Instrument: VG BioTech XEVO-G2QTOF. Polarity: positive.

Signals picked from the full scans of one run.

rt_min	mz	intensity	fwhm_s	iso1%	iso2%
10.64	111.117	1.6e2	1	-	-
10.64	256.917	1.6e2	3	-	-
10.64	279.232	1.4e2	4	-	-
10.65	113.021	2.8e2	1	-	-
10.65	156.988	1.7e2	2	-	-
10.65	171.150	1.3e2	2	-	-
10.65	243.885	1.2e2	2	-	-
10.66	186.985	3.6e2	3	-	-
10.66	195.994	2.6e2	1	-	-
10.67	114.018	1.5e2	1	-	-
10.67	178.993	1.2e2	6	-	-
10.67	145.954	1.2e2	2	-	-
10.68	188.958	2.8e2	5	-	-
10.68	101.074	1.7e2	2	-	-
10.68	171.153	1.2e2	2	-	-
10.68	286.910	2.1e2	6	-	-
10.68	149.932	1.9e2	5	-	-
10.68	182.966	2.1e2	1	-	-
10.68	99.513	1.5e2	2	-	-
10.69	147.933	3.3e2	1	-	-
10.69	153.133	1.8e2	1	-	-
10.70	114.017	1.9e2	1	-	-
10.70	143.958	1.5e2	3	-	-
10.70	313.912	1.4e2	2	-	-
10.70	113.016	3.4e2	7	-	-
10.70	102.131	1.3e2	3	-	-
10.70	141.983	3.2e2	1	-	-
10.70	158.988	1.9e2	4	-	-
10.70	160.981	1.5e2	3	-	-
10.70	154.968	1.2e2	4	-	-
10.71	147.928	2.1e2	8	-	-
10.73	256.919	2.2e2	3	-	-
10.73	91.507	1.8e2	6	-	-
10.74	140.995	3.3e2	3	-	-
10.74	85.076	2.0e2	4	-	-
10.74	182.957	1.6e2	5	-	-
10.74	142.990	1.3e2	7	-	-
10.74	131.534	3.2e2	7	-	-
10.74	171.141	1.2e2	4	-	-
10.75	91.502	3.4e2	1	-	-
10.75	190.959	2.3e2	5	-	-
10.75	132.531	1.4e2	7	-	-
10.75	143.962	1.4e2	1	-	-
10.75	158.965	1.2e2	1	-	-
10.75	141.980	2.3e2	2	-	-
10.75	99.513	1.7e2	1	-	-
10.75	153.126	1.5e2	5	-	-
10.75	286.905	2.1e2	3	-	-
10.76	265.255	1.5e2	5	-	-
10.76	285.914	2.0e2	2	-	-
10.76	195.995	1.3e2	2	-	-
10.77	109.521	1.5e2	1	-	-
10.77	131.532	2.5e2	2	-	-
10.78	91.502	3.2e2	2	-	-
10.78	182.961	1.9e2	6	-	-
10.79	149.928	1.6e2	2	-	-
10.80	284.332	1.2e2	1	-	-
10.80	149.020	1.7e2	3	-	-
10.80	165.983	1.5e2	1	-	-
10.81	182.957	1.2e2	1	-	-
10.81	163.038	1.5e2	5	-	-
10.81	247.242	1.2e2	1	-	-
10.81	281.242	2.2e2	2	-	-
10.81	153.131	1.2e2	2	-	-
10.82	241.216	1.3e2	2	-	-
10.82	207.158	1.5e2	2	-	-
10.84	319.279	2.5e2	2	-	-
10.84	452.378	1.6e2	3	-	-
10.84	284.262	3.4e2	3	-	-
10.84	391.279	1.2e2	3	-	-
10.85	424.360	1.7e2	4	-	-
10.85	173.134	1.6e2	8	-	-
10.85	553.430	1.5e2	3	-	-
10.85	269.246	1.4e2	2	-	-
10.85	363.310	3.7e2	3	-	-
10.85	227.195	2.6e2	3	-	-
10.85	422.356	2.0e2	3	-	-
10.85	468.388	1.7e2	3	-	-
10.85	364.319	1.6e2	2	-	-
10.85	679.460	1.4e2	9	-	-
10.85	301.219	1.4e2	4	-	-
10.85	107.072	1.2e2	1	-	-
10.86	153.127	4.0e2	4	-	-
10.86	223.987	2.5e2	14	-	-
10.86	336.324	2.1e2	5	-	-
10.86	245.224	1.9e2	3	-	-
10.86	227.201	1.8e2	10	-	-
10.87	263.237	3.9e2	4	-	-
10.87	280.265	3.8e2	5	-	-
10.87	553.422	2.5e2	6	-	-
10.87	571.610	1.8e2	3	-	-
10.87	570.452	3.6e2	14	-	-
10.87	265.250	3.0e2	8	-	-
10.87	213.219	2.3e2	4	-	-
10.87	269.275	1.7e2	6	-	-
10.87	275.260	1.6e2	4	-	-
10.87	182.961	1.6e2	7	-	-
10.87	90.506	1.4e2	4	-	-
10.87	424.368	1.4e2	10	-	-
10.90	547.363	3.0e2	5	-	-
